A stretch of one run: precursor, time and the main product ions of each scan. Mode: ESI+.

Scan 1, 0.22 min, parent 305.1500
m/z = 84.0812 106.9508 122.9247 133.8934 185.0588 191.0766 235.2247 237.0709 240.9528 245.0076 258.9643 259.1424 279.0903 286.9598
Rel. Int. = 12 10 100 6 8 16 8 46 11 7 12 40 8 7

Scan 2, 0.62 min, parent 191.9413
m/z = 58.0656 72.9376 107.0492 135.0442 170.9141 188.9248
Rel. Int. = 29 3 4 100 22 63

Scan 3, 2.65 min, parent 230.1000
m/z = 55.9474 60.0813 127.0324 186.1058
Rel. Int. = 5 46 100 55

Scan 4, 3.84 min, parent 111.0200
m/z = 55.0549 55.9351 69.9343 70.9421 70.9582 77.9992 83.0496 87.0042 88.0043 88.9527 88.9685 89.0020 97.0096 98.0074
Rel. Int. = 7 7 37 27 63 5 5 24 100 7 19 16 41 9

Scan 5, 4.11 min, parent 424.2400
m/z = 63.5797 102.7445 106.1914 208.8448 424.2391
Rel. Int. = 5 4 4 5 100

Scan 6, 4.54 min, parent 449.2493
m/z = 101.1818 107.3151 229.5730 240.9049 327.5209 369.5132 392.6103 449.2518
Rel. Int. = 2 2 3 2 2 2 2 100

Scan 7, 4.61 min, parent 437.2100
m/z = 105.9698 113.9158 263.0914 314.8502 319.1514 349.1303 354.2938 401.0190 419.2045 437.2155
Rel. Int. = 4 4 7 5 8 7 6 5 10 100

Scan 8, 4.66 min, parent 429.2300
m/z = 106.9079 247.1297 259.8888 290.7648 410.2924 429.2258
Rel. Int. = 2 3 2 2 4 100

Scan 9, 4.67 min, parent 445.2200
m/z = 65.9546 73.0254 102.0868 111.8469 206.9690 445.2198
Rel. Int. = 2 2 3 3 3 100

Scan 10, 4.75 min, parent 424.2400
m/z = 253.2684 295.1503 335.1452 424.2364
Rel. Int. = 11 36 12 100

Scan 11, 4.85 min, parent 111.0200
m/z = 55.0547 55.9350 69.9344 70.9422 70.9582 77.9990 87.0042 88.0044 88.9525 88.9685 89.0019 96.0094 97.0096 98.0074
Rel. Int. = 6 5 19 31 37 13 66 100 11 13 14 7 46 8

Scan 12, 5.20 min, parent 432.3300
m/z = 95.0858 137.9425 209.9004
Rel. Int. = 92 100 89

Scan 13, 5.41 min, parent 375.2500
m/z = 57.0705 67.0547 71.0861 81.0706 99.0808 107.0862 131.0861 143.0870 149.0968 157.1020 163.8045 169.1016 209.1292 302.1877
Rel. Int. = 57 62 76 67 100 60 80 59 62 75 56 59 77 89

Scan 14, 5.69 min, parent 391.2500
m/z = 69.0705 149.0600 166.9019 332.2516 351.1874 391.2457
Rel. Int. = 3 4 3 4 6 100

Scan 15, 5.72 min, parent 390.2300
m/z = 91.0542 112.9061 165.1286 179.0674 206.8477 281.2636 349.1484 390.2333
Rel. Int. = 4 3 4 6 3 3 7 100

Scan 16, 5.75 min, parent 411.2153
m/z = 58.9883 62.0288 84.0811 103.1318 118.8593 131.0096 137.0382 163.9473 206.8199 238.2542 239.2562 256.2640 398.0968 411.2163
Rel. Int. = 4 5 8 5 6 6 5 5 6 41 8 27 6 100

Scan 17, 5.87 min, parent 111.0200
m/z = 69.9343 70.9422 70.9582 72.9373 77.9990 87.0042 88.0044 88.9525 88.9686 89.0020 90.9478 96.0093 97.0096 98.0073
Rel. Int. = 11 23 21 5 19 100 94 7 10 15 4 7 39 9

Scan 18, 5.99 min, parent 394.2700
m/z = 52.0196 288.2498 394.2650
Rel. Int. = 3 4 100

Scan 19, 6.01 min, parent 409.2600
m/z = 71.9393 96.0180 97.9885 104.1061 169.0473 255.0749 269.1367 321.1673 340.3983 409.2555
Rel. Int. = 4 7 5 4 27 4 7 27 4 100

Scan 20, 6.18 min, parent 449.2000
m/z = 86.0969 98.9004 136.9313 154.9420 172.9525 190.9630 192.9574 210.9681 228.9790 393.1712 431.1876 449.1984
Rel. Int. = 4 4 10 42 40 16 8 35 29 6 8 100

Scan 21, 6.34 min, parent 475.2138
m/z = 128.0631 136.9313 154.9418 172.9524 192.9580 210.9682 228.9785 321.2109 339.2206 415.1893 433.2032 434.2080 457.2016 475.2134
Rel. Int. = 6 23 45 42 5 28 24 7 9 5 26 8 15 100

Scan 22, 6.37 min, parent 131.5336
m/z = 71.9296 72.9375 87.0043 88.0044 89.0021 89.9400 90.9479 91.0543 97.0096 107.9504 113.9637 115.9642 116.9719 125.9611
Rel. Int. = 36 31 8 100 25 35 14 23 43 34 15 15 11 36

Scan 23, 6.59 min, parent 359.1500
m/z = 131.0007 140.9850 157.0165 174.9901 185.0106 189.0060 199.0253 203.0214 205.0520 223.0285 237.0434 299.7357 341.1798 359.1526
Rel. Int. = 11 9 12 32 41 36 9 15 8 9 8 9 100 22

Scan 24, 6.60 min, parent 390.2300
m/z = 71.0859 94.8927 101.9831 219.7846 223.0947 349.1446 390.2323
Rel. Int. = 8 7 7 8 50 16 100

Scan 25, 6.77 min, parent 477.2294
m/z = 104.1072 136.9312 154.9419 172.9524 192.9573 210.9675 228.9782 246.9901 299.1775 323.2232 341.2375 403.1975 459.2251 477.2291
Rel. Int. = 4 41 59 72 5 35 45 6 4 6 6 5 6 100

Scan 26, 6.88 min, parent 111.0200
m/z = 55.0548 69.9342 70.9422 70.9582 72.9375 77.9989 87.0041 88.0043 88.9524 89.0019 90.9478 96.0094 97.0096 98.0071
Rel. Int. = 4 4 12 10 4 18 100 85 5 13 3 9 35 5

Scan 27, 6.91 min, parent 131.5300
m/z = 71.9296 72.9374 87.0041 88.0044 89.0021 89.9400 91.0542 97.0096 98.0071 107.9505 113.9638 115.9640 116.9720 125.9608
Rel. Int. = 19 18 15 100 22 19 16 42 8 19 9 19 10 15

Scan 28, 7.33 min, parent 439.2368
m/z = 53.9031 57.0705 61.0785 83.0860 155.0113 283.7918 319.1940 330.4071 337.2055
Rel. Int. = 5 9 6 10 11 6 100 6 81

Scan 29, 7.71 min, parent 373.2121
m/z = 89.1090 321.2392 325.8020 328.7767 363.0976 373.2122
Rel. Int. = 3 5 4 5 4 100

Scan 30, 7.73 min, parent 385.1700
m/z = 131.0004 140.9845 143.0005 167.0008 170.9956 174.9901 184.0739 185.0115 189.0057 201.0045 203.0210 209.0113 211.0262 385.1667
Rel. Int. = 14 40 17 14 30 40 15 14 100 13 17 34 18 97

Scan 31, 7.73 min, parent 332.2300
m/z = 67.0544 81.0698 91.0542 93.0695 131.0857 157.9525 303.1326 332.2274
Rel. Int. = 8 9 15 8 10 8 9 100

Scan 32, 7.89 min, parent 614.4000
m/z = 55.9350 71.9298 72.9376 90.9479 105.9345 250.0671 256.0755 275.0734 277.0890 278.0981 289.0873 332.1433 334.1595 335.1658
Rel. Int. = 18 4 23 16 4 4 6 6 17 6 5 8 100 6

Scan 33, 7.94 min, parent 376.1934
m/z = 72.9377 90.9479 237.0571 255.0677 269.0318 275.0726 277.0883 331.1363 333.1507 334.1643 335.1668 336.1707
Rel. Int. = 3 3 2 3 2 2 2 8 25 21 100 7

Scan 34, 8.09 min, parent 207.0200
m/z = 113.9638 115.9642 116.9725 133.9747 156.9906 165.9911 184.0016
Rel. Int. = 3 100 5 26 3 4 10

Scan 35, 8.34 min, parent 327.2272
m/z = 81.0701 235.8957 253.8316 262.8962 327.2272
Rel. Int. = 7 7 7 11 100

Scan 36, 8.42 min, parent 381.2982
m/z = 170.9956 174.9903 176.9851 185.0113 186.0149 187.0074 189.0059 191.0011 199.0262 203.0223 205.0168 340.1860 341.1785 381.2978
Rel. Int. = 4 12 4 12 4 4 23 12 4 9 4 5 4 100

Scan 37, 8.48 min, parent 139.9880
m/z = 57.9353 74.0967 98.9614 116.9719 139.9879
Rel. Int. = 18 5 8 100 3

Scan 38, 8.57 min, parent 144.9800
m/z = 62.9295 103.9557 120.9648 121.9663 144.9825
Rel. Int. = 20 11 4 100 3

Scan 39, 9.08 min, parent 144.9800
m/z = 62.9295 103.9555 120.9650 121.9662 144.9822
Rel. Int. = 19 11 5 100 3

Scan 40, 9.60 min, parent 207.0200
m/z = 64.8909 66.9493 77.0608 80.0415 115.9641 116.9718 133.9746 184.0011 190.0621
Rel. Int. = 3 3 3 3 100 4 26 13 3

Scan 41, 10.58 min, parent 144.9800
m/z = 62.9295 103.9556 121.9662 144.9821
Rel. Int. = 20 12 100 3

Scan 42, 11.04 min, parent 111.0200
m/z = 70.0655
Rel. Int. = 100

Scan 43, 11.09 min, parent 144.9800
m/z = 62.9295 103.9556 121.9663 144.9826
Rel. Int. = 17 11 100 3

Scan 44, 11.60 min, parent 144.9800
m/z = 62.9295 103.9558 121.9662 144.9824
Rel. Int. = 20 13 100 3

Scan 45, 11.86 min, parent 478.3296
m/z = 71.0737 86.0967 125.0004 163.0164 252.0405 371.7063 419.2522 478.3326
Rel. Int. = 10 100 13 12 8 8 12 81

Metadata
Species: Mus musculus
Mass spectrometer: Q Exactive
Preparation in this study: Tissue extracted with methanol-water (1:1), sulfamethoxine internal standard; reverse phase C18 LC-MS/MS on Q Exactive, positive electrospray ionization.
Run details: sex: female; extract: methanol-water (1:1); method: C18 reverse phase, positive ESI, Q Exactive; material: uterus
Data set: ABX 3D Mouse Plates 17-21
